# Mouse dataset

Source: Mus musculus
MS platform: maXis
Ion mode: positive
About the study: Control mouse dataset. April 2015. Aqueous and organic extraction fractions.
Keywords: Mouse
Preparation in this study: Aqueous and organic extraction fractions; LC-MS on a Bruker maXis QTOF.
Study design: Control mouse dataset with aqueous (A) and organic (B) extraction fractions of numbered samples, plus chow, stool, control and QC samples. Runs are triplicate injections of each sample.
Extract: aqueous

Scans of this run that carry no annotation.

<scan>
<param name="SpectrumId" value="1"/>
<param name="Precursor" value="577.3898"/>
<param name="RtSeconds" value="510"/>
<x>89.1154 177.1303 184.0746 188.8795 188.9178 193.0378 225.9519 237.9845 242.7516 242.9346 244.9956 298.0349 325.0811 331.1881 333.1923 334.1966 338.8633 342.2422 354.1515 384.8452 391.1960 402.9502 406.2930 417.1760 438.9773 456.7841 459.1564 469.2888 498.1963 512.5854 514.1953 534.2851 542.3326 542.8217 543.3284 577.3886</x>
<relInt>69 82 70 75 74 71 77 82 77 72 98 70 91 69 67 138 84 75 71 69 67 82 67 70 77 70 67 67 69 90 69 131 242 95 127 1000</relInt>
</scan>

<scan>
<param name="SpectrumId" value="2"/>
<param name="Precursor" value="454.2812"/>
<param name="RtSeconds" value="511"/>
<x>126.0439 133.0818 149.0070 177.1121 188.0926 188.9201 216.0733 240.1108 242.0266 257.2469 262.1349 271.1203 271.8907 277.0893 282.9016 289.1552 292.9001 313.2742 323.1606 341.2068 359.2483 359.8257 366.1426 369.9492 403.2299 451.2754 451.7238 451.7772 452.2690 454.2801</x>
<relInt>35 38 34 34 35 34 30 33 33 31 34 39 34 60 31 49 43 131 32 34 44 32 31 31 31 47 38 131 97 1000</relInt>
</scan>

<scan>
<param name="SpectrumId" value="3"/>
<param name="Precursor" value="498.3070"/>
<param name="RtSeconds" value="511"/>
<x>124.9988 133.0881 184.0725 185.0776 495.2927 495.7984 498.3085</x>
<relInt>92 52 1000 45 55 94 952</relInt>
</scan>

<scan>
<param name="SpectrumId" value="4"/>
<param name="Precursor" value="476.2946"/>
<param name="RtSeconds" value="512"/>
<x>83.9889 152.0682 164.0036 189.0437 199.0932 207.0503 215.0535 218.1025 233.0606 267.9018 272.0089 277.0975 283.8396 305.1685 313.2746 317.0080 327.3709 337.2626 337.2845 339.0172 358.9881 359.1842 371.0717 377.3624 395.9972 398.9767 437.2418 461.2527 465.2792 473.2835 473.7882 474.2972 476.2956</x>
<relInt>22 18 17 25 19 17 16 31 17 17 20 22 16 17 26 16 19 17 22 16 17 17 20 19 16 16 16 17 16 83 77 26 1000</relInt>
</scan>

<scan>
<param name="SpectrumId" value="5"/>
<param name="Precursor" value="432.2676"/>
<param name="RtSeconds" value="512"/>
<x>101.9429 124.0820 134.0639 135.1006 146.0955 161.9854 177.1131 193.1596 214.9147 247.0277 266.1684 274.0872 278.1051 287.1418 287.3340 294.1173 298.8669 304.1507 321.1103 324.8802 331.3982 331.8766 337.1582 340.9033 346.8858 387.1600 388.2494 407.7826 409.7583 429.2637 429.7651 429.9219 432.2660</x>
<relInt>32 41 32 45 35 35 42 38 47 39 35 31 38 33 40 35 38 66 51 33 32 35 36 33 32 32 36 33 36 111 66 33 1000</relInt>
</scan>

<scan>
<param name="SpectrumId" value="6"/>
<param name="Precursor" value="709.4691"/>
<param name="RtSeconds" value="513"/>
<x>159.0881 709.4692</x>
<relInt>6 1000</relInt>
</scan>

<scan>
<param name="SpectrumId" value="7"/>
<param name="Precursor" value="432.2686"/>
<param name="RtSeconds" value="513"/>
<x>100.9866 119.0300 144.0746 146.0956 155.1005 216.0032 216.8347 276.1703 277.0110 278.8957 289.1689 296.9091 310.8198 330.9709 336.0337 362.8902 389.7411 407.2484 408.2611 410.7500 421.2427 424.1684 429.2643 429.7627 430.2574 430.7598 432.2678</x>
<relInt>30 26 31 26 34 26 26 30 28 29 27 29 28 30 30 26 31 49 26 29 26 26 87 58 61 46 1000</relInt>
</scan>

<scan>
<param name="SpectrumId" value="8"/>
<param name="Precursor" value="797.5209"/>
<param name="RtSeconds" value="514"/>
<x>104.1044 201.1202 241.9462 342.1281 690.8049 775.1533 795.8589 797.5210</x>
<relInt>6 8 5 7 6 6 12 1000</relInt>
</scan>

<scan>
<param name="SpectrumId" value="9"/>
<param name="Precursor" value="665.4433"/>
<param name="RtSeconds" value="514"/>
<x>622.0308 665.4443</x>
<relInt>13 1000</relInt>
</scan>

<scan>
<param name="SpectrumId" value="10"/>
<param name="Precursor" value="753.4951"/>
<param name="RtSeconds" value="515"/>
<x>753.4952</x>
<relInt>1000</relInt>
</scan>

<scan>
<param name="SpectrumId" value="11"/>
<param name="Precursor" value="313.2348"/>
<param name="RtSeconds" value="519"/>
<x>101.9488 119.9568 131.0014 144.9240 150.9781 151.9088 161.9601 162.9251 168.8916 174.1855 176.8988 176.9729 180.9532 186.2249 187.2227 196.9117 196.9704 206.9250 212.9197 214.9194 216.9315 224.1040 229.0739 246.8465 257.0591 258.0364 260.9345 268.3006 270.1053 282.1357 284.0611 288.9152 293.8104 297.0464 313.2335</x>
<relInt>47 44 100 51 43 51 40 51 43 49 51 51 83 76 46 46 45 47 43 42 51 46 54 41 44 49 43 105 48 57 48 41 41 40 1000</relInt>
</scan>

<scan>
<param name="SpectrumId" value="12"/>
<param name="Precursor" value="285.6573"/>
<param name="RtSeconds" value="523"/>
<x>62.0932 104.1050 110.9742 112.9901 113.0193 113.9926 118.9186 124.9968 130.9969 135.0174 135.9236 136.9314 139.0407 151.0099 154.9389 156.8344 162.9465 163.0191 166.0607 180.9548 181.0228 184.0734 186.2166 196.9787 198.9662 203.9213 210.9692 214.8494 215.9067 222.0903 228.9787 234.9409 238.1044 254.9860 257.2505 281.0435</x>
<relInt>144 645 165 420 144 152 240 335 345 193 152 634 209 144 186 150 835 157 281 299 188 1000 224 157 340 147 170 167 144 157 263 147 183 139 150 157</relInt>
</scan>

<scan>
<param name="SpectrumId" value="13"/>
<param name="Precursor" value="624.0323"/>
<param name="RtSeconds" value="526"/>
<x>477.9888 540.0067 622.0283</x>
<relInt>58 125 1000</relInt>
</scan>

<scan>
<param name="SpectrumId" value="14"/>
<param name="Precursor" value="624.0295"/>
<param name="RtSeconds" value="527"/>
<x>477.9871 540.0056 622.0291</x>
<relInt>45 106 1000</relInt>
</scan>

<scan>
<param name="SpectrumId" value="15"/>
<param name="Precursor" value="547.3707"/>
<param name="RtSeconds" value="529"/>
<x>97.1027 104.1072 124.0809 125.0028 126.0015 136.9274 144.9912 162.1324 170.9541 184.0718 188.1064 188.9180 199.0456 221.0724 253.9606 279.8738 296.8613 313.0344 354.9275 367.9884 382.0591 406.2612 419.1053 433.1635 436.1426 436.2382 471.9444 475.7263 488.7719 505.1737 509.2117 517.2147 520.4196 528.3459 529.3105 547.3768</x>
<relInt>97 178 93 92 91 84 78 81 81 1000 79 92 99 91 102 78 152 82 82 113 95 84 84 93 88 91 86 106 84 79 84 88 81 92 81 710</relInt>
</scan>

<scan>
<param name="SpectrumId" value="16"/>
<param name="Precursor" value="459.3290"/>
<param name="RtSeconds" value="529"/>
<x>99.9872 130.9962 160.9183 171.1102 175.0534 180.9586 185.0129 191.9169 198.9361 203.1094 243.0558 247.0029 247.2313 254.9098 268.0649 269.1707 276.1407 282.2193 290.9163 315.8470 317.9728 320.8610 338.8782 339.0321 349.1880 349.8057 350.9978 357.8166 358.0538 366.8363 371.0490 401.4179 412.1851 425.2226 438.8901 459.3279</x>
<relInt>87 89 87 114 109 128 85 97 92 109 101 107 94 90 97 106 97 123 87 90 107 99 89 101 102 87 94 87 89 101 92 116 183 85 99 1000</relInt>
</scan>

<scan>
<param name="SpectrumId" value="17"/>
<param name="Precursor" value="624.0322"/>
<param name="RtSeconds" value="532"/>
<x>477.9877 540.0053 558.0159 622.0286</x>
<relInt>60 134 44 1000</relInt>
</scan>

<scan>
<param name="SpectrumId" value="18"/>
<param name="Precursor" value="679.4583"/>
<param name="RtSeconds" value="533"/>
<x>120.0788 146.0955 168.1035 184.0773 220.9243 232.9274 286.9428 303.1692 371.1981 389.0458 415.1013 435.1204 436.2794 439.5362 443.2030 473.2462 477.9653 477.9988 497.1537 520.9186 532.0789 532.6256 536.0549 549.0464 551.9228 558.0130 579.0865 580.1934 605.2076 622.0201 637.4199 645.8640 647.1645 657.3553 660.3643 679.4607</x>
<relInt>81 140 75 71 75 71 80 67 64 62 65 86 71 80 69 70 64 63 74 73 80 71 70 82 63 73 70 69 65 121 81 75 85 80 76 1000</relInt>
</scan>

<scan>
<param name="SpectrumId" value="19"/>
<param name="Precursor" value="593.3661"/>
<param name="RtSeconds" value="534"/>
<x>104.1043 111.0414 115.9987 124.0808 152.1443 179.1211 184.0724 198.1003 231.9928 241.1048 256.0930 294.3426 304.6889 315.2884 328.8488 357.8313 362.0299 385.1263 397.9361 402.7824 435.8388 461.0218 464.1379 485.4156 494.9772 495.5220 504.2429 506.0414 513.7936 518.6862 532.9196 535.3052 590.3506 590.3910 591.4066 593.3689</x>
<relInt>92 56 66 83 50 47 51 60 55 48 48 54 54 59 47 57 67 56 49 49 48 53 47 52 51 56 55 51 49 52 53 104 52 62 763 1000</relInt>
</scan>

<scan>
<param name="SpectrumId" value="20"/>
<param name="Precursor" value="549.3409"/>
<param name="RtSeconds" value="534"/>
<x>104.1022 111.0748 139.0547 144.0675 181.9503 314.8806 322.1310 323.7977 333.1140 342.1317 355.8688 357.4248 375.8252 391.0188 403.6976 405.7796 425.2386 427.7910 438.0020 444.5154 455.9905 474.8061 484.0485 487.8258 504.7886 545.5917 546.3287 546.8524 547.3776 547.8089 549.3402</x>
<relInt>28 34 30 30 33 30 29 30 26 31 26 26 27 25 29 26 26 30 27 31 27 32 26 25 31 26 25 70 510 31 1000</relInt>
</scan>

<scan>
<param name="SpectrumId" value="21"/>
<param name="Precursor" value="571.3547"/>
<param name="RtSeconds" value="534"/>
<x>102.0655 120.0461 124.0853 129.0467 133.0899 155.0994 160.1138 166.0866 177.1052 189.1695 240.1046 240.8486 310.0657 348.1843 372.9832 382.3622 399.1678 401.1544 416.4445 416.7939 417.9933 422.1130 432.5130 445.4600 455.9720 464.5067 467.1183 493.8311 505.3115 507.7844 513.6673 534.5843 548.0629 568.3416 569.3610 571.3527</x>
<relInt>30 38 40 30 33 31 31 29 30 32 29 35 31 35 34 34 30 32 34 33 30 34 31 39 33 31 34 34 34 31 33 50 32 50 33 1000</relInt>
</scan>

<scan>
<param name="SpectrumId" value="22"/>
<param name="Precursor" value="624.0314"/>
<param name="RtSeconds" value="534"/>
<x>477.9892 540.0071 558.0178 622.0280</x>
<relInt>51 120 46 1000</relInt>
</scan>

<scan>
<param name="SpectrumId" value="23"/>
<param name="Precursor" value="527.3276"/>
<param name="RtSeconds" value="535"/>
<x>133.0851 133.9327 145.9801 184.0686 189.0465 205.0982 239.9351 289.0031 304.1960 335.1952 339.2042 346.1524 349.8986 350.3119 354.2902 358.0311 368.4503 384.9323 415.4747 439.8118 442.1522 463.2425 469.2502 497.9752 498.9305 503.3724 512.2117 513.9337 524.3179 524.8242 525.3353 525.8113 527.3290</x>
<relInt>29 27 20 36 19 21 20 19 23 18 19 21 19 23 20 22 18 18 24 18 19 20 20 22 21 18 20 20 67 75 38 18 1000</relInt>
</scan>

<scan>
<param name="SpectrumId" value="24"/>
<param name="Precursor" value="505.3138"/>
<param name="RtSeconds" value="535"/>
<x>124.0811 133.0830 139.0525 162.9240 178.1264 190.0466 196.9005 218.1026 255.2148 262.1125 297.0497 303.8975 304.1023 319.7887 382.3468 383.8582 389.0460 415.0286 416.8307 453.2395 459.2491 460.2510 487.7602 502.3157 502.8093 503.3529 503.5949 503.8051 505.3156</x>
<relInt>31 51 25 25 22 29 22 25 25 23 28 24 22 24 24 23 24 29 28 24 23 32 21 106 102 345 25 47 1000</relInt>
</scan>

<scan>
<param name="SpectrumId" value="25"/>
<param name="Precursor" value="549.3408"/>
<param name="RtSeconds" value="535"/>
<x>133.0858 164.1150 233.0648 237.1564 273.0011 307.1117 315.2706 340.9218 347.3160 363.8311 384.3302 406.2089 406.8068 456.9247 491.2914 497.2294 546.8288 547.2900 547.3773 549.3394</x>
<relInt>68 28 54 26 27 24 26 27 23 40 25 30 25 32 24 26 115 31 584 1000</relInt>
</scan>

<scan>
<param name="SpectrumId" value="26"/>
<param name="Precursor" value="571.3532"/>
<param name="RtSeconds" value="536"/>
<x>161.9601 171.0321 195.0811 240.9257 262.1221 264.0105 265.2115 283.0657 320.8751 338.9184 347.8429 370.7345 370.8801 371.0181 393.2457 395.8033 397.0475 402.0919 410.1332 415.2354 420.7974 436.3540 463.9024 465.7732 505.3077 507.6770 513.2978 521.6732 527.3596 534.2853 536.1869 551.3481 568.3445 568.8522 569.3508 571.3527</x>
<relInt>36 32 37 36 30 37 36 38 33 30 41 32 39 30 31 33 32 34 38 32 34 30 31 30 40 31 31 32 30 31 34 37 59 101 50 1000</relInt>
</scan>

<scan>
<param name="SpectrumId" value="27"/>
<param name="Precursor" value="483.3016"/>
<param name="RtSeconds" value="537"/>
<x>102.0695 104.1084 133.0857 133.0922 146.0907 153.9910 160.9182 184.0696 189.0466 193.0622 195.0199 196.0830 218.1760 238.8819 240.1086 251.0784 271.1496 277.1018 282.1790 291.8928 306.8222 313.2640 339.2943 340.3436 348.2141 358.8938 370.7344 388.8849 429.7651 458.2798 474.0865 480.2952 480.7941 481.2976 481.7883 483.3015</x>
<relInt>18 29 24 17 19 18 17 17 17 17 18 17 21 17 18 17 17 20 17 19 18 20 36 17 17 19 19 17 17 24 17 69 113 39 29 1000</relInt>
</scan>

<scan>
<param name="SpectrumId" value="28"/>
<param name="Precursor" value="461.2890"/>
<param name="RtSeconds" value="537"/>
<x>102.0635 130.0616 133.0867 144.0759 171.0659 174.0751 183.0769 189.0480 233.0738 237.8464 240.1061 266.1652 295.2003 298.9323 300.8589 318.8142 325.0094 328.1565 335.3846 360.9664 375.3856 377.2194 378.9840 382.8644 410.0967 420.8138 438.2104 441.2277 458.2798 458.7840 459.3252 459.7664 461.2880</x>
<relInt>21 19 34 19 19 20 18 20 26 18 22 19 26 18 18 21 19 18 21 20 18 19 21 24 23 19 26 19 79 54 402 28 1000</relInt>
</scan>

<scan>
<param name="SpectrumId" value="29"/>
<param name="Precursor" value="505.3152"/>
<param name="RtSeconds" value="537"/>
<x>133.0878 169.1095 177.1112 189.0435 196.0189 196.0802 258.8318 259.0891 262.1124 288.9184 293.1726 308.9454 312.7208 314.2784 326.7122 334.7507 335.1258 339.2847 359.9125 377.2387 380.8499 396.4370 410.1612 418.4330 439.7824 447.2682 472.7788 480.2860 483.7903 502.3058 502.8029 503.0463 503.3537 503.4487 503.8010 505.3141</x>
<relInt>15 16 25 20 14 28 15 18 16 15 15 14 16 15 20 15 15 19 15 15 16 17 15 14 16 15 20 14 16 70 38 15 309 16 21 1000</relInt>
</scan>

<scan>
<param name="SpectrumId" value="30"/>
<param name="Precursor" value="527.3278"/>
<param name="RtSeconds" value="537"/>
<x>160.9258 184.0718 186.0724 206.9363 215.1207 248.9552 261.1370 262.1214 315.3094 322.1025 339.2852 352.1245 360.9856 370.8302 403.3658 419.2272 432.4221 433.1508 433.3745 441.8090 442.4953 447.1755 461.7914 469.8063 479.2877 480.2860 482.3032 483.3211 487.2283 491.6797 502.8058 515.2834 523.1104 524.3212 524.8105 527.3274</x>
<relInt>17 21 20 18 19 17 23 22 17 17 40 18 17 26 18 17 18 17 17 19 17 19 35 19 17 19 17 27 21 18 18 17 19 84 39 1000</relInt>
</scan>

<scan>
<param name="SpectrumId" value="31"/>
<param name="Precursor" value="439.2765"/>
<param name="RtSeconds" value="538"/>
<x>124.0833 133.0879 142.0867 144.0746 155.1664 156.0723 189.0426 189.1066 195.1227 196.8976 207.0565 207.0823 233.0711 234.0678 249.0682 249.8950 252.8326 263.9166 277.1004 284.2891 291.1859 294.8516 295.8332 321.1210 359.6747 391.1450 392.2394 393.1193 417.2613 431.2433 436.2599 436.7729 437.1902 437.2713 437.7731 439.2747</x>
<relInt>22 42 27 23 21 22 33 25 21 23 35 22 46 25 25 23 24 22 23 23 23 24 22 22 24 32 24 24 37 24 90 106 27 24 45 1000</relInt>
</scan>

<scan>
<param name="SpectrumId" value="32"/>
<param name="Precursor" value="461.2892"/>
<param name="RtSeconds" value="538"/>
<x>102.0667 133.0844 152.9235 158.9826 174.0662 177.1110 225.0672 233.0707 234.0404 235.1286 259.0859 262.1271 277.0929 297.1800 308.8089 333.1901 362.3633 377.2141 383.8229 391.1521 395.2332 417.2575 428.2398 439.7740 447.2554 458.2828 458.7823 459.3256 459.7865 461.2881</x>
<relInt>21 29 18 20 29 29 19 36 18 18 27 25 25 18 18 19 20 43 18 18 19 18 18 22 18 53 78 382 18 1000</relInt>
</scan>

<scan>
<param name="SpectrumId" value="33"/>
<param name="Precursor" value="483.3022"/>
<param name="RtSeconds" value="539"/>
<x>102.0664 119.0842 145.0152 155.0098 159.1004 174.0692 181.0349 207.0537 218.0936 250.9500 253.0921 292.9205 313.2716 328.1599 339.2937 350.1776 361.8482 375.1889 387.2578 403.2136 414.9838 417.2661 436.2628 458.2314 459.2928 476.3555 480.2938 480.7928 481.2895 481.7921 483.3016</x>
<relInt>13 15 13 26 24 15 14 14 15 14 14 14 25 14 23 14 14 16 16 16 14 14 14 14 18 16 130 99 34 21 1000</relInt>
</scan>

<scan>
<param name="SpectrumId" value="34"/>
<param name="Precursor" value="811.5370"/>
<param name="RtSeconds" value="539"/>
<x>104.1043 129.0990 136.0748 178.0546 251.1392 262.9281 653.8698 807.8668 808.5118 811.5372</x>
<relInt>6 8 12 5 6 5 5 5 5 1000</relInt>
</scan>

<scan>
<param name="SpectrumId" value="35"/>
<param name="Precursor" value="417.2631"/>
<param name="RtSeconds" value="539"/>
<x>105.0405 133.0871 135.8442 136.9203 146.9917 160.0383 160.0611 170.0625 184.0854 195.9994 196.9032 218.1025 233.0652 243.9282 249.1093 255.0685 257.9819 259.0827 275.2086 277.0941 281.0100 304.2340 331.0215 338.2627 375.2043 379.1700 392.7366 414.2450 414.7600 415.0202 415.2628 415.3024 417.2625</x>
<relInt>36 172 35 41 39 38 39 40 44 36 43 36 55 48 39 35 35 35 39 47 36 43 39 35 35 35 45 92 187 35 126 719 1000</relInt>
</scan>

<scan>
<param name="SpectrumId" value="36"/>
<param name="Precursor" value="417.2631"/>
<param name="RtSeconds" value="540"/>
<x>102.0675 124.0763 133.0869 151.9922 177.1126 189.0487 205.0910 207.0520 218.8909 234.0694 259.0747 277.0978 278.1184 289.1620 299.8828 300.8404 324.0844 342.2458 349.9171 370.7387 370.8877 371.2289 382.1949 392.7338 393.7509 394.2447 414.2480 414.7598 415.2557 415.3016 417.2615</x>
<relInt>33 33 78 36 42 36 32 74 36 34 35 34 46 37 33 38 34 33 36 36 33 35 36 54 43 32 38 188 140 672 1000</relInt>
</scan>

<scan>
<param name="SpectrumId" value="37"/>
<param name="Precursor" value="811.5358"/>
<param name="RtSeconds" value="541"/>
<x>133.0864 219.1442 298.1380 468.3192 656.6515 811.5371</x>
<relInt>7 7 6 5 7 1000</relInt>
</scan>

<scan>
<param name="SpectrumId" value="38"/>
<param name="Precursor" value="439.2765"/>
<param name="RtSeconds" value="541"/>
<x>122.0650 143.8788 171.0919 192.0326 206.9283 207.0607 211.9275 233.0719 233.8730 236.8928 251.0792 263.8746 267.0686 272.8465 277.0948 284.1348 289.1756 300.8831 303.1069 336.1978 352.0273 389.2343 392.2437 395.7557 407.1760 413.9749 414.2541 414.7446 436.2632 436.7702 437.2194 439.2757</x>
<relInt>25 24 24 26 27 41 24 28 26 27 31 25 30 24 28 25 24 27 34 23 24 26 25 29 25 25 25 24 28 120 25 1000</relInt>
</scan>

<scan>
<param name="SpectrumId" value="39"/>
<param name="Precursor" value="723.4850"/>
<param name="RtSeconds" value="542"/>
<x>723.3421 723.4851</x>
<relInt>7 1000</relInt>
</scan>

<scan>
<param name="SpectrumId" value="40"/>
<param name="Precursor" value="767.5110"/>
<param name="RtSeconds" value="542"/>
<x>767.5103</x>
<relInt>1000</relInt>
</scan>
